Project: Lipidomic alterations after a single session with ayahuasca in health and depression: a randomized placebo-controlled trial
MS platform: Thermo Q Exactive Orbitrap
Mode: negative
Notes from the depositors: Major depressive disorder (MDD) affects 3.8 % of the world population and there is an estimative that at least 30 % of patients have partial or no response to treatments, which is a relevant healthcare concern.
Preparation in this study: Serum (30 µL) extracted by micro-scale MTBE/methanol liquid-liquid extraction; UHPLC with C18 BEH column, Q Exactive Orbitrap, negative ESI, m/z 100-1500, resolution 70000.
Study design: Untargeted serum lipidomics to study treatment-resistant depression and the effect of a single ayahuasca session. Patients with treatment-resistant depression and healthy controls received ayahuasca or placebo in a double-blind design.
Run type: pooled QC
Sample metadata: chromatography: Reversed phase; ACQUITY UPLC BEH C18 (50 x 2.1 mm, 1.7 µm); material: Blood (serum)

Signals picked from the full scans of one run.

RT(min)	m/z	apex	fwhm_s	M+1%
13.32	209.0043	3.7e5	17	-
13.32	483.0015	3.7e5	12	-
13.32	209.0672	3.4e5	26	-
13.32	141.0616	2.7e5	20	-
13.32	183.0330	2.6e5	14	-
13.32	357.9683	2.3e5	16	-
13.32	199.0612	2.2e5	10	-
13.33	178.9429	3.7e5	15	-
13.33	613.0022	3.2e5	14	-
13.33	385.0020	3.0e5	26	-
13.33	546.0187	2.9e5	16	-
13.33	125.0608	2.8e5	10	-
13.33	205.9619	2.3e5	14	-
13.33	543.2838	2.2e5	5	-
13.33	257.0519	2.1e5	15	-
13.33	260.9461	2.1e5	10	-
13.33	455.0138	1.8e5	11	-
13.33	419.2283	1.8e5	5	-
13.33	146.9691	1.7e5	10	-
13.33	434.9808	1.6e5	7	-
13.35	260.9815	2.3e5	12	-
13.35	756.9276	2.1e5	6	-
13.36	129.9758	3.3e5	12	-
13.36	819.5943	3.2e5	21	-
13.36	492.9608	3.2e5	15	-
13.36	319.0337	2.4e5	12	-
13.36	140.9733	2.3e5	9	-
13.36	171.0664	2.2e5	13	-
13.36	412.9502	2.1e5	8	-
13.36	692.9981	1.6e5	8	-
13.36	126.9050	1.6e5	7	-
13.37	519.0313	3.9e5	17	-
13.37	424.9524	3.9e5	9	-
13.37	258.9843	3.5e5	25	-
13.37	216.9155	2.9e5	5	-
13.37	785.0068	2.7e5	17	-
13.37	516.9346	2.6e5	13	-
13.37	437.0273	2.2e5	12	-
13.37	256.9459	1.8e5	4	-
13.37	253.2172	1.7e5	7	-
13.38	688.9888	4.0e5	8	-
13.38	596.9570	4.0e5	18	-
13.38	336.9663	3.6e5	17	-
13.38	416.9739	3.4e5	20	-
13.38	376.9539	3.4e5	4	-
13.38	351.0159	3.1e5	15	-
13.38	188.9718	3.1e5	9	-
13.38	750.9098	2.8e5	11	-
13.38	314.9278	2.7e5	10	-
13.38	270.9752	2.4e5	7	-
13.38	196.9516	2.2e5	17	-
13.38	506.9552	2.2e5	7	-
13.38	592.9209	2.1e5	7	-
13.38	500.9386	1.7e5	7	-
13.39	560.9887	2.9e5	18	-
13.39	342.9487	2.8e5	14	-
13.39	301.0022	2.8e5	18	-
13.39	412.8960	2.5e5	7	-
13.39	418.9693	2.3e5	9	-
13.39	220.9810	2.2e5	25	-
13.39	467.2868	1.8e5	15	-
13.39	658.9531	1.6e5	6	-
13.39	525.9872	1.5e5	4	-
13.41	462.9689	2.6e5	7	-
13.41	198.1135	2.4e5	6	-
13.41	289.1658	2.1e5	9	-
13.41	378.0584	2.0e5	23	-
13.41	340.9869	1.7e5	5	-
13.42	206.9804	3.4e5	13	-
13.42	502.9885	3.2e5	8	-
13.42	510.9180	3.1e5	9	-
13.42	832.9120	2.8e5	12	-
13.42	433.0191	2.5e5	8	-
13.42	662.9739	2.2e5	5	-
13.42	657.9576	2.2e5	11	-
13.42	386.9828	2.1e5	7	-
13.43	580.9697	4.3e5	15	-
13.43	428.9151	4.1e5	11	-
13.43	367.0289	2.8e5	18	-
13.43	276.9312	2.4e5	12	-
13.43	584.9908	2.3e5	9	-
13.43	764.9755	2.3e5	12	-
13.43	255.9488	2.0e5	11	-
13.43	336.9519	2.0e5	8	-
13.43	570.9259	1.6e5	7	-
13.43	328.8847	1.4e5	7	-
13.44	509.0050	3.4e5	9	-
13.44	896.9456	1.4e5	5	-
13.46	672.9343	4.1e5	14	-
13.46	636.9748	3.2e5	9	-
13.46	239.1288	2.5e5	12	-
13.46	285.9941	2.4e5	20	-
13.46	508.9372	2.4e5	14	-
13.46	122.0612	2.1e5	9	-
13.46	617.9593	2.1e5	9	-
13.46	285.0331	1.8e5	20	-
13.46	489.2707	1.5e5	6	-
13.47	518.9656	4.2e5	9	-
13.47	738.9599	4.0e5	9	-
13.47	361.9896	3.7e5	12	-
13.47	763.0130	3.3e5	9	-
13.47	860.9930	2.6e5	13	-
13.47	425.0403	2.4e5	13	-
13.47	668.9058	2.4e5	9	-
13.47	520.9968	1.8e5	12	-
13.47	451.2105	1.8e5	11	-
13.48	732.9441	3.9e5	10	44
13.48	814.9439	3.8e5	10	-
13.48	346.0009	2.5e5	12	-
13.48	173.9575	2.5e5	15	-
13.48	583.0294	2.4e5	10	-
13.48	659.0149	1.8e5	4	-
13.48	232.9788	1.6e5	6	-
13.48	382.9820	1.6e5	17	-
13.49	536.9743	4.3e5	9	-
13.49	590.9389	3.4e5	14	-
13.49	618.9772	3.4e5	9	-
13.49	748.9205	3.4e5	12	-
13.49	363.0077	3.0e5	12	-
13.49	194.9278	2.0e5	15	-
13.49	343.1763	1.9e5	13	-
13.49	409.1633	1.9e5	4	-
13.50	830.9204	3.4e5	11	-
13.50	912.9207	2.3e5	7	-
13.50	535.9564	2.3e5	8	-
13.50	712.9616	2.3e5	7	-
13.50	264.1608	2.1e5	26	-
13.50	866.5917	2.0e5	19	-
13.50	145.0869	1.5e5	26	-
13.52	174.9924	4.0e5	28	-
13.52	189.9795	3.8e5	23	-
13.52	542.9915	3.1e5	13	-
13.52	157.0355	2.9e5	19	-
13.52	359.2079	2.0e5	13	-
13.52	377.9885	1.5e5	12	-
13.52	159.0148	1.2e5	12	-
13.53	219.9991	3.3e5	28	-
13.53	682.0122	2.7e5	12	-
13.53	630.9581	2.3e5	5	-
13.53	429.2128	2.1e5	4	-
13.53	227.0922	1.4e5	7	-
13.53	543.2836	1.2e5	6	-
13.54	217.0755	3.0e5	12	-
13.54	221.9993	2.8e5	29	-
13.54	234.9757	2.7e5	31	-
13.54	475.2549	1.7e5	15	-
13.54	243.1601	1.7e5	15	-
13.54	353.1372	1.5e5	7	-
13.55	141.0226	3.6e5	18	-
13.55	345.1918	1.6e5	11	-
13.55	142.0121	1.6e5	9	-
13.55	419.2286	1.6e5	9	-
13.55	188.9720	1.2e5	11	-
13.55	327.1448	1.1e5	12	-
13.56	275.1502	1.9e5	7	-
13.56	317.1968	1.7e5	12	-
13.56	508.2400	1.6e5	9	-
13.56	273.0982	1.4e5	9	-
13.56	150.9888	1.4e5	6	-
13.56	447.2235	1.2e5	11	-
13.58	371.2075	2.4e5	12	-
13.58	139.0070	1.9e5	11	-
13.58	236.9714	9.9e4	10	-
13.59	202.9969	2.4e5	5	-
13.59	385.1869	1.7e5	4	-
13.59	517.3011	1.5e5	7	-
13.59	503.2864	1.4e5	9	-
13.59	253.1443	1.4e5	12	-
13.59	227.1291	1.3e5	7	-
13.59	411.1793	1.1e5	5	-
13.60	345.1555	2.5e5	11	-
13.60	209.9689	1.8e5	10	-
13.60	220.1788	1.6e5	6	-
13.61	216.9858	3.7e5	15	-
13.61	473.2755	2.2e5	12	-
13.61	259.1188	2.1e5	8	-
13.61	304.9642	1.7e5	7	-
13.61	552.2664	1.4e5	6	-
13.61	126.9872	1.3e5	4	-
13.61	361.1867	1.3e5	13	-
13.61	436.1823	1.3e5	7	-
13.62	136.8630	2.8e5	16	-
13.62	449.0977	1.8e5	12	-
13.62	457.2804	1.7e5	6	-
13.62	450.1980	1.6e5	5	-
13.62	519.2802	1.5e5	6	-
13.62	433.2080	1.2e5	6	-
13.62	393.1688	1.2e5	7	-
13.62	425.1945	1.1e5	4	-
13.62	313.2383	8.7e4	6	-
13.64	459.2601	2.3e5	9	-
13.64	489.2708	2.0e5	5	-
13.64	125.9000	1.9e5	11	-
13.64	461.2393	1.8e5	7	-
13.64	375.2386	1.6e5	11	-
13.64	477.2701	1.6e5	8	-
13.64	216.9726	1.3e5	4	-
13.64	422.9350	1.1e5	5	-
13.64	429.2124	1.1e5	4	-
13.65	264.9460	3.8e5	20	-
